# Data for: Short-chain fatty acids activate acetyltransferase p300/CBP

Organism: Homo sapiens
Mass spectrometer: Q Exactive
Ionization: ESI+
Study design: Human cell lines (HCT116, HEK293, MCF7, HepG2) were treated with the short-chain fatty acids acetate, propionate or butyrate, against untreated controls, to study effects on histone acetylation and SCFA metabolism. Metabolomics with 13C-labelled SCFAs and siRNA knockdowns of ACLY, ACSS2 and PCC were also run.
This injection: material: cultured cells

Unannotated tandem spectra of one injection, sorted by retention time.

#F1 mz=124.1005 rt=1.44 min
m/z 59.069:5|77.092:50|101.009:26|119.019:100|120.020:11|121.017:11

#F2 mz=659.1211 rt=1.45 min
m/z 330.074:35|336.031:5|352.044:100|353.045:50|354.040:42|370.054:59|371.056:30|372.051:32|373.057:5|456.146:4|497.083:6|502.046:4|507.068:5|513.046:7|514.042:4|530.072:9|531.068:20|532.071:25|533.068:5|534.085:5|549.079:7|550.084:14

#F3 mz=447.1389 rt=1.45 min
m/z 227.034:6|229.050:3|245.044:8|268.060:7|273.040:9|284.073:3|286.071:5|304.084:4|312.051:23|313.053:7|314.049:6|330.061:87|331.063:28|332.059:21|348.072:100|349.073:30|350.070:25|366.081:5

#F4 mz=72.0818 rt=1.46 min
m/z 53.040:5|55.055:28|56.051:5|56.059:1|57.058:26|59.522:3|70.066:4|72.082:100

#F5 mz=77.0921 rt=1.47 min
m/z 58.996:20|59.069:100|60.058:4|61.066:22|77.092:58

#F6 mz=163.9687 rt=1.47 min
m/z 63.930:10|78.953:69|80.950:17|96.963:12|101.009:8|103.007:10|116.017:8|118.080:75|119.019:32|119.979:100|120.020:19|121.017:36|121.976:28|122.942:28|137.030:4|139.028:10|140.953:63|142.036:40|142.950:14|158.963:71|160.961:13|163.969:52

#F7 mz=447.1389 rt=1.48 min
m/z 245.045:10|247.041:10|268.061:10|273.040:10|274.042:4|275.037:5|284.075:4|286.071:5|312.051:27|313.054:21|314.049:26|330.062:99|331.064:76|332.059:79|333.061:15|348.072:99|349.074:98|350.070:100|351.073:14|366.081:4|367.086:4|368.079:10

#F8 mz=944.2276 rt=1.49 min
m/z 179.049:12|290.081:12|308.093:14|312.051:4|330.062:70|331.063:18|332.060:11|348.072:100|349.074:32|350.070:18|366.081:4|637.137:4

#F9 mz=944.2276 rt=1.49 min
m/z 92.044:3|179.049:12|290.082:10|308.091:10|312.051:3|330.061:52|331.063:22|332.059:16|348.072:100|349.073:38|350.071:29|351.076:3|767.123:3

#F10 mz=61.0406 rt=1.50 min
m/z 57.988:1|58.996:13|59.522:2|61.041:100

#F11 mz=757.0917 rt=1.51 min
m/z 92.043:4|97.029:4|136.062:15|200.934:43|216.988:15|250.094:36|296.954:18|314.964:6|330.065:13|348.069:6|370.040:13|388.049:24|410.024:5|450.007:47|451.009:13|468.018:100|469.020:31|470.018:4|545.382:4|737.980:4

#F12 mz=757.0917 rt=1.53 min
m/z 136.063:26|198.977:3|200.934:39|216.988:6|250.095:36|296.954:22|312.050:3|314.964:12|330.066:6|348.069:3|353.983:4|370.043:6|388.051:22|389.053:4|410.026:6|450.007:37|451.012:5|452.007:4|468.017:100|469.022:29|470.015:16|508.002:3

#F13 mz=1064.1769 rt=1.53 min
m/z 84.890:6|92.043:8|107.898:5|155.139:6|200.933:14|238.074:6|250.094:37|296.955:12|314.964:7|348.068:7|388.048:13|450.013:42|468.020:100|469.017:14|508.006:7|647.937:7|728.851:7

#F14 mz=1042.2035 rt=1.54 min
m/z 92.043:9|136.063:100|179.049:6|308.091:4|348.071:30|349.069:4|428.038:57|429.042:4

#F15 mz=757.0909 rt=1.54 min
m/z 136.062:26|153.893:6|200.933:39|216.989:7|230.000:7|250.094:37|256.307:7|296.954:12|348.072:7|370.043:8|388.053:11|389.054:8|390.052:7|396.349:6|450.009:39|451.009:24|452.007:12|468.017:100|469.018:50|470.019:48

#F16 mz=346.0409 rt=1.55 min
m/z 92.042:25|136.062:15|191.017:47|201.019:25|217.980:31|219.030:14|227.017:26|235.006:79|235.990:33|245.026:62|253.017:30|256.061:26|268.061:24|286.071:24|289.017:47|301.017:53|302.049:37|312.050:47|320.060:27|328.027:23|330.060:59|346.039:100

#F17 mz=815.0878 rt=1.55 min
m/z 76.022:19|92.040:5|97.030:5|136.063:100|162.022:17|178.846:4|179.049:23|233.060:6|308.092:6|348.070:8|376.908:22|379.743:4|410.025:34|428.036:7|805.821:4

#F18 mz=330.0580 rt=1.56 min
m/z 152.032:19|175.040:11|201.031:100|227.034:33|229.050:25|237.032:14|245.044:53|246.047:9|255.044:13|256.028:11|266.065:12|268.060:26|273.038:30|279.061:9|284.075:10|285.052:45|286.074:15|291.052:12|302.068:9|312.056:68|313.047:75|314.050:14

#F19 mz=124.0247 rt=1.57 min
m/z 59.069:3|77.092:21|80.050:3|101.009:23|119.019:100|120.020:8|121.017:3

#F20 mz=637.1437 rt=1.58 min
m/z 92.045:4|179.048:9|215.049:3|233.058:3|245.044:3|273.040:3|290.081:9|304.080:4|312.050:16|330.062:81|331.063:17|332.060:3|348.072:100|349.074:21|350.069:10|366.082:3

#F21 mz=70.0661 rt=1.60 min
m/z 53.040:1|55.055:6|56.966:3|57.058:3|58.999:1|59.522:4|68.050:2|70.066:100

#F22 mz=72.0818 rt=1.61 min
m/z 53.040:1|55.055:45|56.051:14|56.059:6|57.035:2|57.058:18|72.082:100

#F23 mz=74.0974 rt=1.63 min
m/z 55.055:47|56.051:17|56.059:7|57.034:3|57.058:18|72.082:86|74.097:100

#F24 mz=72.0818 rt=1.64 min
m/z 53.040:3|55.055:32|56.051:4|57.058:16|59.522:2|70.066:19|72.082:100

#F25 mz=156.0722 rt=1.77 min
m/z 60.058:82|63.018:28|68.998:7|77.028:3|78.068:6|91.041:7|107.066:23|109.064:100|110.072:18|129.019:3|133.050:7|138.049:61|156.072:14

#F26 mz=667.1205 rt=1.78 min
m/z 97.029:8|136.063:100|137.067:22|232.084:8|233.087:6|348.071:11|349.074:10|350.076:4|428.038:15|429.040:15|430.042:8

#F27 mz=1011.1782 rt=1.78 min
m/z 97.029:4|136.063:100|232.084:15|348.070:20|428.038:90|429.038:10|804.770:3

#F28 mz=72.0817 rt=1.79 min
m/z 53.007:2|53.040:2|55.055:54|56.051:41|57.035:5|57.058:22|58.030:3|72.082:100

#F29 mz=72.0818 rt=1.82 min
m/z 53.040:4|55.055:50|56.051:6|57.058:20|70.066:31|72.082:100

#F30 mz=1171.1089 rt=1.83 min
m/z 92.042:3|97.029:10|136.063:100|137.066:5|232.084:20|348.071:16|428.038:81|429.038:15|524.057:8

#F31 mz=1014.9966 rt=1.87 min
m/z 89.912:4|136.062:100|348.069:20|410.026:24|419.018:5|428.035:16|592.236:4|621.859:4|760.277:5|887.877:5

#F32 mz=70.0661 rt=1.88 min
m/z 55.019:1|55.055:4|56.966:1|57.033:1|57.059:1|68.051:1|70.066:100

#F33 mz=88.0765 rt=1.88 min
m/z 70.066:24|72.082:100|88.077:49

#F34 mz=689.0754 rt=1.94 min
m/z 97.030:8|136.062:100|137.066:4|330.062:3|348.072:7|410.027:24|428.037:11

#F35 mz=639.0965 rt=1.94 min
m/z 92.042:3|97.029:7|136.063:100|348.071:9|410.026:22|411.024:4|428.037:11

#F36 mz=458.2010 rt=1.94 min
m/z 119.050:3|123.044:8|136.076:72|137.079:3|147.044:10|157.050:11|165.055:100|166.058:7|182.082:66|183.085:7

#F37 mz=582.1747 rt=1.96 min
m/z 70.103:4|81.040:5|81.095:4|92.039:5|92.044:9|238.040:80|256.050:57|343.375:5|356.081:7|383.090:7|401.103:100|402.105:21

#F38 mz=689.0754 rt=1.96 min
m/z 97.029:7|136.062:100|137.067:6|330.058:3|348.072:8|410.027:22|411.028:4|428.038:12

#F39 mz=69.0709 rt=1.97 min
m/z 53.003:100|67.055:17|69.071:48

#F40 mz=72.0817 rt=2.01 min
m/z 53.039:2|55.055:53|56.051:3|57.058:23|70.066:44|72.082:100

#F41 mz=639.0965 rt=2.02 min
m/z 97.029:8|136.062:100|137.065:6|348.072:10|410.027:20|428.035:11

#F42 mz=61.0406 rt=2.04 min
m/z 59.061:1|61.041:100

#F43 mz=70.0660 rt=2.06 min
m/z 53.003:1|55.055:1|56.966:1|68.050:1|70.066:100

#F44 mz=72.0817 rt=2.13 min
m/z 55.055:55|56.051:37|57.035:15|57.046:4|57.058:21|57.071:6|58.030:5|70.090:4|72.082:100

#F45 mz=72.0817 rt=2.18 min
m/z 53.040:3|55.055:58|56.051:8|57.058:24|70.066:51|72.082:100

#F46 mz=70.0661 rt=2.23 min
m/z 55.055:1|56.966:1|57.058:1|61.958:1|68.051:1|70.066:100

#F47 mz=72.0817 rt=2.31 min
m/z 53.631:4|55.055:61|56.051:55|57.035:10|57.058:29|57.071:8|58.030:10|60.347:5|69.179:5|72.082:100

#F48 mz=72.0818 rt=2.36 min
m/z 55.055:60|56.051:9|57.058:23|70.066:41|72.082:100

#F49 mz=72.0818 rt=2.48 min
m/z 55.055:73|55.788:5|56.051:57|56.983:5|57.035:12|57.058:26|57.071:15|58.030:8|58.906:6|63.524:5|67.044:6|67.287:6|67.355:7|72.082:100

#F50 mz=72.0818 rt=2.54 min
m/z 51.521:2|52.531:2|53.040:2|55.055:57|56.051:4|57.058:24|70.066:32|72.082:100

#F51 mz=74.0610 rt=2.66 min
m/z 55.055:15|56.051:17|57.035:2|57.058:4|57.071:3|58.030:4|68.946:2|72.082:32|74.061:100

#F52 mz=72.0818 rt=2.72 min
m/z 53.040:3|55.055:59|56.051:3|57.058:25|65.027:2|70.066:39|72.082:100

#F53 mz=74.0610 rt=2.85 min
m/z 55.055:14|55.552:2|56.051:21|57.035:4|57.058:6|57.071:4|58.030:3|72.082:31|74.061:100

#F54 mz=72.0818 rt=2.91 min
m/z 55.019:2|55.055:61|56.051:5|56.059:2|57.058:26|70.066:36|72.082:100

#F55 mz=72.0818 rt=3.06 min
m/z 53.307:6|54.782:6|55.055:51|55.810:6|56.051:59|57.035:6|57.058:9|58.030:12|72.082:100

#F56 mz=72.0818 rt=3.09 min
m/z 55.019:4|55.055:56|56.050:3|57.058:21|58.027:2|64.870:2|70.066:34|72.082:100

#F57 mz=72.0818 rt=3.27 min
m/z 55.055:52|56.050:6|57.058:23|70.066:39|72.082:100

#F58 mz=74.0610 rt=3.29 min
m/z 52.974:2|55.055:13|56.050:12|57.071:2|58.030:2|72.082:27|74.061:100

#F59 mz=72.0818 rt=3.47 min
m/z 55.055:57|56.051:5|57.058:18|63.814:2|70.066:32|72.082:100

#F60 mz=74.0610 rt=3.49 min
m/z 55.055:14|55.058:2|56.050:13|57.034:4|57.046:2|57.058:3|57.071:2|58.030:2|59.546:2|70.119:2|72.082:30|74.061:100

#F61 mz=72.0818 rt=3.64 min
m/z 53.040:2|55.019:2|55.055:54|56.059:3|57.058:19|65.812:2|70.066:25|72.082:100

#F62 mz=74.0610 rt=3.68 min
m/z 55.055:15|56.050:15|57.058:8|58.030:2|72.082:28|74.061:100

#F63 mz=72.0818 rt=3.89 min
m/z 54.179:2|55.055:55|55.437:2|56.050:10|57.058:19|58.585:2|70.066:22|72.082:100
